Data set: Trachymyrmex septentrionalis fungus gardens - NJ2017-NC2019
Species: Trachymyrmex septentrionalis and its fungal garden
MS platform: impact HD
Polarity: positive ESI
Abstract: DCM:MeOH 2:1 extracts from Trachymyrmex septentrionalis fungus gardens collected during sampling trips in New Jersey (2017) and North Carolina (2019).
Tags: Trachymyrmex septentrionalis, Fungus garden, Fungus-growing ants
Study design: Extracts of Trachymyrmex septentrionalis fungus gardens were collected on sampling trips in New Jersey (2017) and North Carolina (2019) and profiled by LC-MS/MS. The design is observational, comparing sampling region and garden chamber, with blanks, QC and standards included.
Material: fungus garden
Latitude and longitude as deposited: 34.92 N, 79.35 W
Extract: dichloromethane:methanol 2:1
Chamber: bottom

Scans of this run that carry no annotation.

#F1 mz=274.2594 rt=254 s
strong (>30%): 274.259
medium (5-30%): 88.041 106.054 256.248
weak (<5%): 69.029 70.027 89.044 102.059 107.053 119.057 131.056 137.032 212.220 230.230 257.251 258.248

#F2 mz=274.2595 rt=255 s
strong (>30%): 274.260
medium (5-30%): 88.040 106.053 256.248
weak (<5%): 70.027 71.047 85.067 91.020 102.058 205.069 212.219 230.229 257.251

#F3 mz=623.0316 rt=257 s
strong (>30%): 477.984 540.004 558.016 623.032
medium (5-30%): 289.929 331.943 351.950 393.962 413.970 415.966 455.983 457.979 475.991 541.005
weak (<5%): 125.962 269.921 287.933 290.914 291.925 309.939 333.939 353.947 373.954 395.957 478.985 559.018

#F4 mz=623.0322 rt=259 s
strong (>30%): 477.985 540.004 623.031
medium (5-30%): 289.929 331.944 351.949 393.962 413.970 415.965 455.983 457.978 475.990 541.005 558.015
weak (<5%): 290.913 353.946

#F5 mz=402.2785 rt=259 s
strong (>30%): 130.021 148.034
medium (5-30%): 84.007 95.053 102.022 131.024 135.091 149.035 237.203
weak (<5%): 97.032 121.069

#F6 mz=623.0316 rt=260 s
strong (>30%): 477.985 540.004 623.032
medium (5-30%): 289.931 331.942 351.950 393.962 413.970 415.965 455.980 457.977 475.988 541.006 558.015
weak (<5%): 125.962 269.922 287.934 291.925 329.947 353.946 478.980

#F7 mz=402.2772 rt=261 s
strong (>30%): 130.021 148.034
medium (5-30%): 84.009 95.051 102.021 115.928 135.089 137.105
weak (<5%): 131.055 149.035

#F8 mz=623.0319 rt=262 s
strong (>30%): 477.985 540.004 558.015 623.031
medium (5-30%): 289.930 331.944 351.951 393.963 413.970 415.966 455.982 457.977 475.989 541.006
weak (<5%): 125.962 269.923 287.934 290.915 311.935 333.938 352.933 353.946 373.956 478.984

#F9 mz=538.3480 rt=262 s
strong (>30%): 184.051
medium (5-30%): 104.074 185.054 520.337 521.343
weak (<5%): 86.061 109.067 119.055 124.970 258.092 439.315 502.320 538.341

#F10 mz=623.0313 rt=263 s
strong (>30%): 477.985 540.004 558.015 623.032
medium (5-30%): 269.922 289.929 331.943 351.951 353.945 393.963 413.970 415.966 455.981 457.979 475.989 478.981 541.006
weak (<5%): 125.962 274.918 287.934 290.915 291.926 329.946 333.939 373.954

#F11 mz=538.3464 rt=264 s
strong (>30%): 184.051
medium (5-30%): 104.074 124.971 185.055 520.337
weak (<5%): 86.063 105.001 135.055 149.072 149.103 159.092 259.122 367.175 439.318 536.262

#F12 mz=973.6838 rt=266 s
strong (>30%): 191.158 423.320 441.331 469.327 470.330
medium (5-30%): 121.071 163.124 189.143 192.161 203.160 205.175 217.175 233.136 261.132 265.129 277.128 279.144 395.325 397.339 424.322 442.333 471.336 487.338
weak (<5%): 135.089 149.107 291.146 305.162 488.341

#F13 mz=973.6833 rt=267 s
strong (>30%): 191.158 469.326 470.330
medium (5-30%): 163.124 189.143 192.162 203.160 205.176 217.174 233.135 265.130 279.146 395.324 397.339 423.319 424.326 441.330 442.334 487.336
weak (<5%): 135.088 173.110 187.126 247.115 277.128 293.158 305.161 471.337 488.342

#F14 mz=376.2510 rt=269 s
strong (>30%): 302.173 376.250
medium (5-30%): 158.971 176.983 209.108 210.090 218.110 275.161 292.188 293.171 303.176
weak (<5%): 98.941 119.055 126.028 130.972 208.125

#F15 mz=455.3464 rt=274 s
strong (>30%): 119.055 121.071 133.073 135.089 145.074 147.090 159.092 175.125 177.140 187.126 189.143 191.157 201.143 203.160 205.139 407.323
medium (5-30%): 95.052 107.054 109.070 149.105 161.108 163.122 173.109 192.159 211.129 215.160 219.153 247.152

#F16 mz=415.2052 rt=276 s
strong (>30%): 119.055
medium (5-30%): 91.020 107.054 120.059 135.052 144.038
weak (<5%): 105.037 117.039 121.072 133.037 162.053

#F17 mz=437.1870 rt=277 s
strong (>30%): 147.017 437.187
medium (5-30%): 93.036 95.052 97.067 107.052 109.070 119.056 133.070 135.089 139.084 145.072 147.089 151.085 153.100 161.108 165.031 201.141 217.176 235.189
weak (<5%): 79.018 121.071 123.087 149.106 159.091 173.112 177.142 253.198

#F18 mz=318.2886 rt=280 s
strong (>30%): 264.255 270.265 282.264 300.277
medium (5-30%): 60.004 79.016 81.024 86.025 91.019 95.051 109.069 252.256 254.267 265.236 271.265 283.266 301.278 318.288

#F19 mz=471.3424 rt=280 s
strong (>30%): 119.055 121.071 133.073 147.091 159.091 175.124 187.126 189.142 201.143 205.138 219.154
medium (5-30%): 105.038 107.055 109.069 135.089 145.074 149.105 161.108 163.124 173.109 177.068 177.140 191.159 202.147 203.158 235.152 247.151 311.223

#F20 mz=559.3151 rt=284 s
strong (>30%): 120.936 461.333
medium (5-30%): 159.092 191.155 261.130 462.340 479.346 556.310
weak (<5%): 235.150 345.193

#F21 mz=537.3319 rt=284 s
strong (>30%): 191.158 203.159
medium (5-30%): 95.051 107.054 109.069 119.055 121.072 133.073 135.088 147.090 149.107 153.065 161.108 163.124 175.126 189.142 192.162 204.162 205.175 217.175 231.155 235.152 249.169 393.343 439.350 440.355
weak (<5%): 190.145 221.172

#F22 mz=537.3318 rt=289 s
strong (>30%): 191.158 203.159
medium (5-30%): 95.052 119.056 121.071 123.087 133.073 135.088 147.090 149.107 153.064 161.109 163.126 175.125 177.143 189.141 192.161 201.143 204.163 205.175 217.175 231.154 235.150 247.153 249.168 393.344 439.353 440.353

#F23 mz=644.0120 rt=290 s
strong (>30%): 641.257 641.402 642.405
medium (5-30%): 185.019 479.345 581.240 583.252 595.255 595.349 623.248 642.266 644.010
weak (<5%): 123.016 217.065 582.241 584.259 624.266

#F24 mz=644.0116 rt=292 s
strong (>30%): 641.403 642.406
medium (5-30%): 185.019 479.347
weak (<5%): 480.346

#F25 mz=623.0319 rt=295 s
strong (>30%): 477.985 540.004 623.032
medium (5-30%): 289.930 331.942 351.950 393.964 413.970 415.966 455.983 457.978 475.990 541.007 558.015
weak (<5%): 287.935 290.915 353.946 395.961

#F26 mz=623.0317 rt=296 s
strong (>30%): 477.985 540.004 623.032
medium (5-30%): 289.929 331.944 351.950 393.963 413.970 415.966 455.982 475.990 541.007 558.016
weak (<5%): 269.922 290.914 353.947 457.976 478.982

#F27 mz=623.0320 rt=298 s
strong (>30%): 477.985 540.004 623.031
medium (5-30%): 289.929 331.943 351.949 393.964 413.969 415.966 455.983 457.979 475.989 541.007 558.016
weak (<5%): 125.962 269.922 287.934 333.937 353.946 395.958 478.983 559.019

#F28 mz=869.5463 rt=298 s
strong (>30%): 147.017 213.071 217.176 235.188 253.200 271.211
medium (5-30%): 97.068 133.075 135.091 137.106 148.021 151.084 151.122 153.104 161.109 165.028 169.096 171.112 218.179 236.190 254.202 329.088 365.218 399.246
weak (<5%): 83.016 139.085 193.179 214.078

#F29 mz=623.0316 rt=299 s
strong (>30%): 477.985 540.003 558.015 623.031
medium (5-30%): 289.930 331.943 351.950 393.963 413.969 415.967 455.982 475.989 541.006
weak (<5%): 269.923 290.914 333.938 353.947 457.976 478.986

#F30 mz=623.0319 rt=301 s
strong (>30%): 477.985 540.004 623.031
medium (5-30%): 289.929 331.943 351.951 393.963 413.970 415.965 455.982 475.989 541.007 558.015
weak (<5%): 269.922 353.944 457.980

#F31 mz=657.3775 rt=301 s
strong (>30%): 657.376
medium (5-30%): 493.319 536.231 553.200 568.227 569.232 570.240 579.227 597.259 598.269 607.245 609.270 623.248 625.264 639.253 655.238
weak (<5%): 494.325 524.242 551.219 571.250 595.223 596.231 606.245 613.258 613.392 624.245 637.236 655.383

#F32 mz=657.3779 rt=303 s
strong (>30%): 655.274 657.379
medium (5-30%): 533.227 535.215 547.218 563.234 568.227 569.231 570.247 581.244 591.229 595.221 596.256 597.267 606.250 607.251 608.259 609.235 611.254 612.248 623.249 624.243 639.265 640.243 655.380

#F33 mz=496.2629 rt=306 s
strong (>30%): 202.027 493.326
medium (5-30%): 173.107 203.030 317.198 494.329 496.264
weak (<5%): 109.068 163.050 175.123 187.131 203.158

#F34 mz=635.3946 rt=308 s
strong (>30%): 147.017
medium (5-30%): 121.071 133.073 135.088 147.090 148.022 149.108 163.125 165.030 175.125 177.142 187.126 189.141 199.127 201.143 203.123 203.159 205.138 213.144 249.132 259.154 389.311 407.324 408.328 409.303 435.320 436.323 453.332

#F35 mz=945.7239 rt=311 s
strong (>30%): 189.142 203.159 205.138 409.339 410.343 437.336 455.346
medium (5-30%): 177.140 187.126 190.146 191.158 201.143 206.142 207.154 223.152 249.168 313.240 391.328 427.351 428.355 438.339 456.351 473.358
weak (<5%): 163.122 204.163 208.158 247.152 250.171

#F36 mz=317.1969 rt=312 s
strong (>30%): 225.139
medium (5-30%): 95.053 97.957 105.036 107.053 109.070 119.053 121.071 133.072 135.090 145.073 147.090 148.056 157.064 166.073 173.111 189.142 199.103 203.159 216.133 224.131 233.136 234.146 247.134 265.148 273.103 309.122 317.197

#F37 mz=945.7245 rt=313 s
strong (>30%): 189.142 203.159 205.139 409.340 437.336 455.346
medium (5-30%): 177.141 187.126 190.145 191.159 205.173 206.142 207.154 249.168 313.241 391.329 410.343 427.351 428.354 438.339 456.351 473.358
weak (<5%): 201.143 204.163 223.151 235.150 411.347 474.361

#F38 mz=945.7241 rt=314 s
strong (>30%): 189.142 205.138 409.339 437.335
medium (5-30%): 177.141 187.126 201.143 203.159 205.175 206.142 207.153 249.167 313.240 391.329 410.344 427.350 428.354 438.340 455.347 456.351 473.359
weak (<5%): 163.123 190.146 191.158 235.152 247.153 314.245 411.345

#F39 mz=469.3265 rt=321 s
strong (>30%): 423.318 469.327
medium (5-30%): 95.052 105.037 107.055 109.068 119.055 121.070 135.089 145.075 149.105 159.092 173.109 185.108 189.107 189.140 191.158 199.124 201.143 205.139 207.157 215.124 217.141 235.152 253.180 273.173 466.336 467.303

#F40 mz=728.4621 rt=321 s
strong (>30%): 578.406 579.409 596.418 597.419 728.459
medium (5-30%): 184.050 467.368 560.398 580.417 710.453 711.460
weak (<5%): 229.060 280.148 375.174 437.190 598.432 712.466 725.421 726.439

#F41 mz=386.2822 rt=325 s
strong (>30%): 84.009 102.022 130.021 148.034
medium (5-30%): 95.052 131.025 268.285 292.286 310.299
weak (<5%): 85.013 85.066 97.069 101.038 109.068 123.087 149.037 269.285 311.297

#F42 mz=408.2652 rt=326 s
strong (>30%): 408.265
medium (5-30%): 107.053 121.074 147.090 159.093 161.109 170.017 175.128 187.128 201.145 215.158 341.198

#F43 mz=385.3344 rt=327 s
strong (>30%): 84.009 102.022 130.021 148.034 268.285 310.299
medium (5-30%): 81.033 95.052 97.031 97.069 103.019 109.069 123.086 149.106 269.288 282.303 292.287 311.297 385.335
weak (<5%): 83.049 85.005 93.036 96.047 107.053 111.086 137.102 275.259 293.273

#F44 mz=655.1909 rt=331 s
strong (>30%): 595.167 596.170 597.167 598.166
medium (5-30%): 184.053 495.153 522.129 554.162 599.161 600.164 626.151 627.162 627.193 628.174 655.186
weak (<5%): 467.362 497.149 523.133 524.141 593.190 630.182 638.225 653.261

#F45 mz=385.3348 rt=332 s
strong (>30%): 268.285 292.286 310.297 311.296
medium (5-30%): 69.032 83.050 95.050 96.048 97.033 97.069 98.031 101.038 103.018 107.053 111.086 119.052 121.071 123.088 130.020 135.089 149.105 269.289 282.302 293.276 312.295 324.310 325.305 385.333

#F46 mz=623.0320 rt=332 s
strong (>30%): 477.985 540.004 623.032
medium (5-30%): 289.930 331.943 351.950 393.962 413.969 415.966 455.981 457.977 475.990 541.008 545.216 558.013 605.237
weak (<5%): 269.921 287.934 290.914 329.946 373.955 395.958 478.986

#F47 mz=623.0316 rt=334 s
strong (>30%): 477.986 540.004 623.032
medium (5-30%): 289.929 331.943 351.950 393.964 413.969 415.966 455.983 457.980 475.988 541.006 558.014
weak (<5%): 269.922 287.933 311.937 353.948 395.963 478.985

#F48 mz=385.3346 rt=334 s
strong (>30%): 268.284 310.296
medium (5-30%): 83.049 95.053 97.031 97.068 109.068 110.064 121.071 126.024 135.089 269.289 292.287 311.294 324.319 385.332
weak (<5%): 270.293

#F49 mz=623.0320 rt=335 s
strong (>30%): 477.985 540.004 558.015 623.032
medium (5-30%): 147.018 289.929 331.943 351.951 393.964 413.969 415.966 455.983 457.979 475.990 541.009 545.216 546.220 573.213 605.240 606.244
weak (<5%): 125.962 203.159 269.923 287.934 290.915 333.938 353.947 395.957

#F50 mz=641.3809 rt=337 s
strong (>30%): 641.382
medium (5-30%): 187.014 535.228 551.206 552.235 579.222 621.233 639.248
weak (<5%): 119.055 188.018 331.176 465.195 467.366 477.331 478.334 479.201 480.210 490.191 517.223 518.226 561.215 563.238 569.214 580.234 591.222 595.263 596.268 623.255

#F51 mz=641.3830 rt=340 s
strong (>30%): 641.382
medium (5-30%): 187.014 467.374 639.245
weak (<5%): 477.335 478.327 490.196 491.202 520.217 521.248 551.208 552.242 554.247 565.265 578.250 579.218 581.228 591.230 593.238 621.261 638.239 639.352
